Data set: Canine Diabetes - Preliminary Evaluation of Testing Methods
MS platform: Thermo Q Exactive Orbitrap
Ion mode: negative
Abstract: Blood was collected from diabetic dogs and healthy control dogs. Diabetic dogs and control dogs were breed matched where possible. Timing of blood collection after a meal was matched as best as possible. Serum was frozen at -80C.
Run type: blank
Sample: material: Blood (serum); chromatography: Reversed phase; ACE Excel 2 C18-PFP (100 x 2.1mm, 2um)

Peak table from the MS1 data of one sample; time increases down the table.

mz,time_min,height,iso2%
136.0516,10.25,1.6e5,-
88.0036,10.25,1.2e5,-
107.0249,10.25,9.3e4,-
113.0355,10.25,8.0e4,-
108.0202,10.25,6.9e4,-
95.0247,10.25,5.6e4,-
159.1025,10.25,4.6e4,-
123.0201,10.26,4.0e4,-
320.8862,10.26,4.6e4,-
213.1132,10.27,8.4e4,-
98.0245,10.27,7.6e4,-
372.9012,10.27,3.6e4,-
333.1457,10.27,3.3e4,-
155.0714,10.28,4.9e4,-
281.0026,10.28,3.6e4,-
124.0516,10.29,9.5e4,-
140.0467,10.29,7.2e4,-
127.0513,10.29,5.5e4,-
175.0622,10.29,5.0e4,-
180.0300,10.29,4.0e4,-
84.9903,10.29,3.6e4,-
120.0204,10.29,3.4e4,-
245.0565,10.29,1.9e5,-
264.0124,10.29,5.8e4,-
387.1172,10.29,9.3e4,-
122.0361,10.30,1.8e5,-
117.0202,10.30,4.7e4,-
161.0466,10.30,3.7e4,-
294.8432,10.30,3.4e4,-
98.0244,10.31,7.8e4,-
111.0200,10.31,7.5e4,-
176.9603,10.31,6.3e4,-
90.9802,10.31,3.3e4,-
130.9656,10.31,3.1e4,-
116.0352,10.32,4.6e4,-
98.0245,10.34,7.4e4,-
225.1131,10.35,5.5e4,-
326.9031,10.36,3.2e4,-
375.1671,10.38,2.1e5,-
449.2756,10.38,1.3e5,-
439.2467,10.38,5.5e4,35
121.0408,10.39,4.0e4,-
201.1133,10.41,3.3e4,-
211.0975,10.42,8.6e4,-
213.1131,10.42,3.4e4,-
237.1107,10.44,9.1e4,-
285.1343,10.44,3.8e4,-
164.9569,10.46,1.0e5,-
439.2467,10.47,2.0e5,32
316.9476,10.47,5.5e4,-
227.1289,10.47,3.1e4,-
517.2629,10.47,3.0e4,-
287.1499,10.47,7.6e4,-
238.9315,10.47,4.6e4,-
104.9537,10.49,2.3e5,-
92.9276,10.49,2.2e5,-
94.9247,10.49,1.3e5,-
101.0242,10.50,3.5e4,-
301.0718,10.51,9.2e4,-
191.9310,10.52,3.1e4,-
329.2331,10.53,7.2e4,-
94.9804,10.54,3.4e4,-
113.9889,10.54,1.7e5,-
278.1527,10.54,8.0e4,35
217.0635,10.54,5.5e4,31
180.0790,10.54,4.9e4,-
300.1348,10.54,4.2e4,-
310.1635,10.55,2.4e5,-
173.1182,10.55,1.2e5,-
82.9536,10.55,5.8e4,-
372.1339,10.55,5.1e4,-
378.1507,10.55,3.0e4,-
439.2468,10.59,2.0e5,32
210.0407,10.60,6.6e4,-
98.0245,10.61,7.7e4,-
97.0404,10.63,4.0e4,-
169.0870,10.63,1.1e5,-
120.0567,10.64,1.1e5,-
109.0406,10.65,2.9e5,-
110.0359,10.65,1.4e5,-
95.0247,10.65,5.9e4,-
267.0873,10.65,4.7e4,-
82.0294,10.65,3.5e4,-
147.0677,10.65,3.0e4,-
174.0559,10.67,9.2e4,-
218.0458,10.67,2.2e5,-
403.1122,10.67,1.8e5,-
190.0511,10.67,9.7e4,-
357.1067,10.67,8.2e4,-
261.0516,10.67,5.6e4,-
393.0835,10.67,4.8e4,-
419.0772,10.67,3.7e4,-
425.0943,10.67,3.6e4,-
141.0922,10.69,4.9e4,-
329.2332,10.70,4.6e4,-
227.1289,10.73,8.3e4,-
90.9332,10.73,3.1e4,-
95.0247,10.75,4.9e4,-
225.1495,10.75,1.2e5,-
90.9810,10.81,3.1e4,-
